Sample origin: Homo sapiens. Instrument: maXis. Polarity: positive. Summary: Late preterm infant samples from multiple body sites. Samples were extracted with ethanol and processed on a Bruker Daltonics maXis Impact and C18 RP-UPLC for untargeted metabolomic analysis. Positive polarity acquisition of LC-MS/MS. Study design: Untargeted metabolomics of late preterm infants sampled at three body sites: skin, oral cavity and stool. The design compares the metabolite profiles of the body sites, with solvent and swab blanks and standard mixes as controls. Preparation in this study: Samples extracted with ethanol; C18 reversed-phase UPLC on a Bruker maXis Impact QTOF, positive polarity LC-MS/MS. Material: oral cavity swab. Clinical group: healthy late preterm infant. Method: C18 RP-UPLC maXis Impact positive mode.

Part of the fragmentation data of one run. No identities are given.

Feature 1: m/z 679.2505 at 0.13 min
|Mass|Rel. Int.|
|-----|-----|
|337.105|69|
|338.111|11|
|365.136|100|
|366.140|29|

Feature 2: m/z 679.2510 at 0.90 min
|Mass|Rel. Int.|
|-----|-----|
|337.105|53|
|338.108|8|
|365.137|100|
|366.140|23|
|367.142|4|

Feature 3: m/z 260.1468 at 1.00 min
|Mass|Rel. Int.|
|-----|-----|
|118.047|20|
|125.096|9|
|127.053|12|
|144.063|21|
|151.072|10|
|162.082|16|
|171.087|100|
|173.049|7|
|180.091|45|
|181.055|8|
|191.061|10|
|199.064|23|
|217.075|48|
|235.088|10|

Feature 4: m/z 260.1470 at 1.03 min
|Mass|Rel. Int.|
|-----|-----|
|118.048|22|
|125.097|23|
|127.052|10|
|143.106|12|
|144.062|21|
|144.994|14|
|162.084|12|
|163.002|11|
|171.087|100|
|180.091|45|
|181.055|11|
|199.065|13|
|217.075|55|
|235.086|12|

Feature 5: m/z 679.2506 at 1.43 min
|Mass|Rel. Int.|
|-----|-----|
|337.107|47|
|338.109|10|
|365.137|100|
|366.142|21|
|367.144|4|

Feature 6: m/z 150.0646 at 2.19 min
|Mass|Rel. Int.|
|-----|-----|
|77.039|15|
|78.046|5|
|95.016|4|
|95.050|29|
|105.036|100|
|106.041|7|
|122.022|4|

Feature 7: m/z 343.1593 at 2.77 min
|Mass|Rel. Int.|
|-----|-----|
|86.101|5|
|105.036|85|
|106.039|5|
|126.057|8|
|163.078|100|
|164.082|15|
|211.076|4|
|239.066|3|
|341.174|7|
|341.203|5|

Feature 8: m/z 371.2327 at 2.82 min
|Mass|Rel. Int.|
|-----|-----|
|84.961|12|
|87.046|9|
|89.062|100|
|105.035|7|
|133.088|86|
|149.063|9|
|159.098|6|
|160.096|7|
|169.021|8|
|177.116|13|
|187.031|21|
|205.042|13|
|227.062|25|
|245.072|17|

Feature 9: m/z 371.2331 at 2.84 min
|Mass|Rel. Int.|
|-----|-----|
|84.961|23|
|89.062|100|
|99.046|6|
|105.037|11|
|133.089|41|
|177.118|12|
|187.032|21|
|205.042|7|
|209.050|7|
|219.115|7|
|227.065|13|
|245.072|11|
|285.072|6|
|369.206|7|

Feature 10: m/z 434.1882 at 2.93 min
|Mass|Rel. Int.|
|-----|-----|
|86.098|8|
|123.046|16|
|139.041|14|
|147.048|9|
|151.042|100|
|152.045|7|
|165.059|9|
|181.052|6|
|201.127|5|
|207.069|6|
|229.123|6|
|285.079|9|
|303.091|72|
|304.098|15|

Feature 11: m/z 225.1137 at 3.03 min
|Mass|Rel. Int.|
|-----|-----|
|99.046|43|
|105.038|21|
|105.071|7|
|119.087|5|
|121.031|100|
|121.071|6|
|123.081|7|
|133.103|12|
|149.060|9|
|149.103|5|
|163.031|9|
|165.059|17|
|207.058|6|
|225.118|5|

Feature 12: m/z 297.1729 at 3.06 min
|Mass|Rel. Int.|
|-----|-----|
|105.035|10|
|111.082|7|
|126.096|7|
|143.096|9|
|145.052|11|
|179.007|10|
|197.015|10|
|202.112|21|
|215.038|17|
|217.081|11|
|233.052|7|
|279.165|10|
|295.160|24|
|297.173|100|

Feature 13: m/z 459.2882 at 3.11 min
|Mass|Rel. Int.|
|-----|-----|
|87.045|5|
|89.062|100|
|90.067|7|
|107.073|4|
|131.074|7|
|133.089|89|
|134.093|8|
|137.062|6|
|177.116|26|
|178.119|4|
|231.063|4|
|233.080|7|
|249.116|5|
|251.128|4|

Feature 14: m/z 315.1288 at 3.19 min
|Mass|Rel. Int.|
|-----|-----|
|105.036|34|
|106.039|3|
|120.083|16|
|149.063|100|
|150.066|11|

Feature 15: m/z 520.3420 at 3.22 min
|Mass|Rel. Int.|
|-----|-----|
|87.046|5|
|89.062|82|
|90.066|4|
|131.072|4|
|133.089|100|
|134.092|8|
|177.116|37|
|221.142|6|
|503.315|13|
|504.321|4|

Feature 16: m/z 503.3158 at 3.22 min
|Mass|Rel. Int.|
|-----|-----|
|87.043|9|
|89.062|99|
|90.065|8|
|105.038|7|
|133.089|100|
|134.092|8|
|151.047|7|
|177.116|26|
|226.186|8|
|251.128|8|
|261.115|6|
|265.149|16|
|267.159|8|
|291.126|8|

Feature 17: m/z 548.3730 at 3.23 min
|Mass|Rel. Int.|
|-----|-----|
|89.063|6|
|133.088|16|
|137.063|4|
|177.113|5|
|181.051|4|
|233.084|14|
|267.159|7|
|283.157|4|
|307.157|14|
|308.161|6|
|337.074|5|
|337.110|100|
|338.116|15|
|503.316|8|

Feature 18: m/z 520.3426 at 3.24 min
|Mass|Rel. Int.|
|-----|-----|
|87.047|8|
|89.062|47|
|90.067|7|
|133.089|100|
|134.093|8|
|177.116|39|
|221.143|7|
|261.117|9|
|267.161|10|
|307.155|8|
|337.110|8|
|419.201|7|
|503.320|14|
|518.272|8|

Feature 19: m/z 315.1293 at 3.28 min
|Mass|Rel. Int.|
|-----|-----|
|105.036|40|
|106.040|4|
|149.063|100|
|150.067|10|
|151.043|13|
|167.073|4|
|181.053|3|

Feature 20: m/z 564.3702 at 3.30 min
|Mass|Rel. Int.|
|-----|-----|
|87.047|5|
|89.062|70|
|131.073|6|
|133.089|100|
|134.092|8|
|175.100|4|
|177.116|40|
|178.120|4|
|221.144|8|
|249.116|3|
|337.110|4|
|547.343|21|
|548.346|5|
|564.373|4|

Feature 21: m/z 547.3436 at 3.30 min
|Mass|Rel. Int.|
|-----|-----|
|87.046|7|
|89.062|87|
|90.066|4|
|131.075|6|
|133.089|100|
|134.094|6|
|177.117|32|
|181.054|6|
|233.085|7|
|249.118|6|
|307.160|6|
|337.113|44|
|338.115|7|
|545.211|5|

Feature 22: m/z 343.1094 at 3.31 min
|Mass|Rel. Int.|
|-----|-----|
|105.036|74|
|140.050|10|
|153.060|5|
|155.074|4|
|163.080|63|
|164.083|6|
|181.054|100|
|182.057|7|
|198.154|6|
|225.116|7|
|230.145|4|
|244.159|6|
|267.162|5|
|341.204|8|

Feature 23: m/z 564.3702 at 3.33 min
|Mass|Rel. Int.|
|-----|-----|
|89.062|62|
|133.089|100|
|134.093|9|
|177.116|40|
|221.143|10|
|249.119|24|
|251.129|6|
|267.163|42|
|301.139|9|
|307.161|10|
|319.106|8|
|323.154|12|
|337.113|21|
|547.344|22|

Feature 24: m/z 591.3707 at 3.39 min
|Mass|Rel. Int.|
|-----|-----|
|87.045|7|
|89.062|79|
|90.067|5|
|131.074|5|
|133.089|100|
|134.092|5|
|177.116|35|
|178.122|5|
|221.143|6|
|267.161|14|
|275.094|19|
|301.141|6|
|337.111|4|
|351.186|6|

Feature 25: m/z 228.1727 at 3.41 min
|Mass|Rel. Int.|
|-----|-----|
|71.052|21|
|81.073|22|
|93.072|36|
|95.088|32|
|97.067|33|
|105.073|33|
|107.089|39|
|109.068|24|
|109.104|88|
|121.104|26|
|123.083|77|
|133.104|48|
|149.136|26|
|151.116|100|

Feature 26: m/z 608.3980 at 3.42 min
|Mass|Rel. Int.|
|-----|-----|
|89.062|13|
|133.090|25|
|177.116|13|
|267.162|100|
|268.165|14|
|301.137|4|
|365.144|13|
|397.121|3|
|591.372|5|
|608.398|4|

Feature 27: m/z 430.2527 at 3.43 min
|Mass|Rel. Int.|
|-----|-----|
|99.046|6|
|102.094|6|
|105.036|5|
|115.041|16|
|123.119|19|
|159.069|41|
|176.099|4|
|216.128|100|
|217.130|15|
|242.142|6|
|267.160|4|
|301.137|8|
|427.274|4|
|430.255|13|

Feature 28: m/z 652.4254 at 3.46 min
|Mass|Rel. Int.|
|-----|-----|
|87.047|9|
|89.062|65|
|131.074|6|
|133.089|100|
|134.093|8|
|175.101|5|
|177.116|46|
|221.143|9|
|265.170|4|
|337.112|52|
|338.115|11|
|635.397|22|
|636.400|6|
|652.426|12|

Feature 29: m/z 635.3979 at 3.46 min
|Mass|Rel. Int.|
|-----|-----|
|87.047|11|
|89.062|84|
|133.089|100|
|134.093|7|
|177.116|31|
|221.144|7|
|291.128|12|
|307.162|6|
|321.139|31|
|322.137|8|
|323.153|7|
|337.111|18|
|351.186|8|
|365.144|10|

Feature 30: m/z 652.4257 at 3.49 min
|Mass|Rel. Int.|
|-----|-----|
|87.047|3|
|89.063|13|
|131.074|3|
|133.090|28|
|177.117|12|
|307.157|5|
|337.112|100|
|338.117|18|
|353.202|3|
|635.399|7|
|652.425|4|

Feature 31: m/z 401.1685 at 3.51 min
|Mass|Rel. Int.|
|-----|-----|
|107.052|14|
|159.083|16|
|167.074|54|
|211.099|100|
|217.092|54|
|227.065|20|
|229.096|26|
|245.077|35|
|247.106|26|
|263.086|35|
|272.158|26|
|315.093|38|
|330.118|18|
|383.169|39|

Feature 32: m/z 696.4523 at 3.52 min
|Mass|Rel. Int.|
|-----|-----|
|87.047|6|
|89.062|51|
|131.074|6|
|133.089|100|
|134.093|7|
|175.102|6|
|177.116|46|
|178.120|4|
|221.144|10|
|265.171|5|
|549.170|5|
|679.427|25|
|680.427|8|
|696.455|19|

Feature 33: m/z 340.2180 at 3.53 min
|Mass|Rel. Int.|
|-----|-----|
|73.030|29|
|80.059|11|
|87.046|14|
|89.063|79|
|102.070|16|
|105.037|100|
|133.089|35|
|163.079|93|
|181.054|11|
|230.144|14|
|235.151|14|
|245.073|12|
|263.087|13|
|338.123|12|

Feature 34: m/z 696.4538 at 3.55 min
|Mass|Rel. Int.|
|-----|-----|
|87.047|8|
|89.063|59|
|131.072|5|
|133.089|100|
|134.093|6|
|175.102|10|
|177.117|36|
|221.143|14|
|265.171|6|
|511.232|9|
|549.168|5|
|679.429|23|
|680.430|7|
|696.454|14|

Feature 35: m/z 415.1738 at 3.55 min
|Mass|Rel. Int.|
|-----|-----|
|163.042|6|
|173.063|6|
|189.049|6|
|205.093|7|
|209.056|6|
|217.090|5|
|227.064|27|
|233.087|5|
|245.076|100|
|246.081|8|
|263.086|99|
|264.091|10|
|281.097|5|
|415.174|5|

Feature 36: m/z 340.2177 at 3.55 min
|Mass|Rel. Int.|
|-----|-----|
|105.036|100|
|133.090|8|
|149.064|10|
|155.116|7|
|163.080|85|
|169.074|8|
|181.057|14|
|230.144|16|
|245.077|8|
|253.159|14|
|267.162|13|
|321.230|7|
|338.119|10|
|338.251|9|

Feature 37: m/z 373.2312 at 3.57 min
|Mass|Rel. Int.|
|-----|-----|
|95.088|19|
|107.088|13|
|109.104|81|
|119.088|13|
|123.083|13|
|133.105|17|
|135.121|100|
|136.124|13|
|137.100|32|
|151.116|14|
|151.152|32|
|175.153|41|
|193.164|84|
|211.175|71|

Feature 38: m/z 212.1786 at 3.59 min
|Mass|Rel. Int.|
|-----|-----|
|79.058|7|
|81.072|7|
|95.054|8|
|95.089|7|
|105.037|100|
|106.041|9|
|109.069|18|
|109.105|14|
|123.084|9|
|123.121|7|
|135.120|9|
|149.064|48|
|150.069|9|
|151.117|11|

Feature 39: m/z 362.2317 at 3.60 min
|Mass|Rel. Int.|
|-----|-----|
|73.032|26|
|80.058|18|
|89.062|67|
|93.072|8|
|98.978|7|
|102.071|17|
|105.037|88|
|106.040|13|
|107.052|29|
|124.084|12|
|133.090|32|
|163.080|100|
|164.081|12|
|181.052|8|

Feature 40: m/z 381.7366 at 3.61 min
|Mass|Rel. Int.|
|-----|-----|
|73.034|29|
|89.062|66|
|107.054|43|
|133.089|100|
|149.064|23|
|159.002|27|
|177.116|32|
|207.058|51|
|240.120|42|
|248.144|51|
|251.085|44|
|277.104|47|
|321.128|25|
|379.223|30|

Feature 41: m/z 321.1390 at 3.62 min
|Mass|Rel. Int.|
|-----|-----|
|105.036|6|
|105.074|6|
|107.052|5|
|120.083|5|
|123.085|3|
|139.075|3|
|147.122|3|
|149.063|6|
|178.125|4|
|215.028|3|
|257.110|3|
|283.100|4|
|319.160|10|
|321.139|100|

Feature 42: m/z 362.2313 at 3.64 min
|Mass|Rel. Int.|
|-----|-----|
|89.063|12|
|105.036|82|
|106.040|12|
|107.052|18|
|149.026|7|
|149.064|12|
|156.144|14|
|163.080|100|
|164.082|7|
|167.075|9|
|183.156|12|
|204.143|7|
|285.079|7|
|345.187|7|

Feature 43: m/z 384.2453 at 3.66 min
|Mass|Rel. Int.|
|-----|-----|
|72.083|19|
|73.031|9|
|89.063|29|
|102.071|6|
|133.090|17|
|149.063|5|
|156.142|58|
|157.147|7|
|177.117|5|
|178.125|19|
|183.154|91|
|184.157|15|
|205.137|100|
|206.141|4|

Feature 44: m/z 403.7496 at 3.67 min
|Mass|Rel. Int.|
|-----|-----|
|89.062|90|
|102.071|17|
|133.089|100|
|144.082|17|
|177.116|56|
|207.059|31|
|218.104|23|
|221.119|19|
|225.153|34|
|233.077|21|
|240.117|21|
|251.085|26|
|277.102|25|
|381.207|23|

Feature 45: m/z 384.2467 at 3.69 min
|Mass|Rel. Int.|
|-----|-----|
|105.037|100|
|149.065|68|
|163.034|13|
|179.008|12|
|181.044|13|
|183.155|28|
|185.093|18|
|197.016|23|
|215.028|43|
|230.077|21|
|267.061|38|
|282.093|52|
|285.071|69|
|371.088|13|

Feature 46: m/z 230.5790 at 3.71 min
|Mass|Rel. Int.|
|-----|-----|
|77.042|6|
|95.052|10|
|105.037|100|
|106.041|11|
|149.064|57|
|150.068|9|
|160.996|10|
|163.033|3|
|179.008|19|
|197.018|34|
|215.029|47|
|216.033|4|

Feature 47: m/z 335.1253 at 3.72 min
|Mass|Rel. Int.|
|-----|-----|
|105.037|90|
|145.022|9|
|149.065|20|
|160.997|11|
|163.033|21|
|179.007|24|
|181.044|14|
|197.018|40|
|207.060|16|
|215.029|57|
|225.071|9|
|230.077|100|
|267.062|37|
|285.073|51|

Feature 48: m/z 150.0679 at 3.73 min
|Mass|Rel. Int.|
|-----|-----|
|77.042|24|
|95.053|29|
|105.039|100|
|106.042|9|

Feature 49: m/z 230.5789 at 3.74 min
|Mass|Rel. Int.|
|-----|-----|
|77.042|7|
|95.052|12|
|105.037|100|
|106.041|11|
|149.064|49|
|150.069|7|
|160.997|13|
|163.033|6|
|179.007|27|
|197.018|45|
|198.022|4|
|215.029|63|
|216.034|5|

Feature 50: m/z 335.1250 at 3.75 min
|Mass|Rel. Int.|
|-----|-----|
|105.037|98|
|145.022|10|
|149.064|23|
|160.996|11|
|163.033|21|
|179.007|23|
|181.044|16|
|197.019|43|
|207.060|15|
|215.029|61|
|225.071|10|
|230.078|100|
|267.062|38|
|285.073|52|

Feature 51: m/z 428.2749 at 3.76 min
|Mass|Rel. Int.|
|-----|-----|
|73.032|21|
|80.058|18|
|87.048|15|
|89.063|100|
|102.071|25|
|105.037|21|
|124.084|14|
|133.090|75|
|149.066|11|
|177.118|23|
|215.029|9|
|229.053|10|
|230.078|19|
|233.086|12|

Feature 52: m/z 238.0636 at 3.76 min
|Mass|Rel. Int.|
|-----|-----|
|77.041|7|
|95.053|10|
|105.037|100|
|106.041|8|
|132.977|5|
|149.064|29|
|150.989|55|
|151.992|7|
|168.998|24|
|194.981|5|
|197.019|6|
|212.991|16|
|215.029|7|
|231.003|8|

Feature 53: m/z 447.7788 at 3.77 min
|Mass|Rel. Int.|
|-----|-----|
|89.063|79|
|102.072|19|
|105.037|28|
|133.090|100|
|144.082|23|
|149.065|63|
|177.117|44|
|218.107|17|
|230.078|14|
|233.085|96|
|234.089|85|
|235.091|62|
|251.089|18|
|277.105|16|

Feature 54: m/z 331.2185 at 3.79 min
|Mass|Rel. Int.|
|-----|-----|
|105.037|36|
|149.064|77|
|150.068|7|
|163.033|6|
|179.006|5|
|181.043|4|
|197.018|10|
|207.061|2|
|215.029|12|
|230.076|13|
|267.063|6|
|285.073|9|
|329.202|6|
|331.219|100|

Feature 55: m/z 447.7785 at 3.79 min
|Mass|Rel. Int.|
|-----|-----|
|89.061|37|
|102.071|15|
|105.037|28|
|133.089|60|
|144.081|13|
|149.064|65|
|177.118|21|
|207.061|13|
|230.078|18|
|233.086|100|
|234.089|73|
|235.091|75|
|267.060|14|
|285.071|15|

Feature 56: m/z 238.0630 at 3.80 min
|Mass|Rel. Int.|
|-----|-----|
|77.040|10|
|95.050|12|
|105.038|100|
|117.002|6|
|139.120|6|
|149.065|16|
|150.989|56|
|163.033|12|
|168.999|14|
|179.007|14|
|181.042|8|
|197.019|23|
|212.991|15|
|215.030|27|

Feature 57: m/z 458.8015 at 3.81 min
|Mass|Rel. Int.|
|-----|-----|
|73.032|5|
|80.058|7|
|89.063|50|
|102.071|5|
|124.085|5|
|133.090|46|
|149.064|5|
|155.104|4|
|177.117|14|
|233.085|32|
|247.065|9|
|249.153|5|
|251.169|100|
|252.172|8|

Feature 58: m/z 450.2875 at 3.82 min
|Mass|Rel. Int.|
|-----|-----|
|73.032|21|
|80.058|23|
|87.048|11|
|89.063|97|
|90.066|11|
|102.072|38|
|105.037|14|
|124.085|29|
|133.090|100|
|149.065|16|
|177.117|18|
|197.016|11|
|233.087|13|
|447.252|20|

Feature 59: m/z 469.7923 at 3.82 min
|Mass|Rel. Int.|
|-----|-----|
|89.063|80|
|102.072|16|
|105.035|10|
|124.085|13|
|133.090|100|
|144.082|18|
|155.106|10|
|177.117|48|
|221.149|11|
|233.082|29|
|251.087|11|
|261.117|26|
|277.107|13|
|447.249|20|

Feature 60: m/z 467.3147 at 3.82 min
|Mass|Rel. Int.|
|-----|-----|
|89.063|89|
|105.036|15|
|124.085|20|
|133.090|100|
|144.082|14|
|149.065|17|
|155.103|14|
|177.118|40|
|218.104|13|
|233.081|20|
|251.086|15|
|261.117|16|
|277.105|13|
|465.268|15|
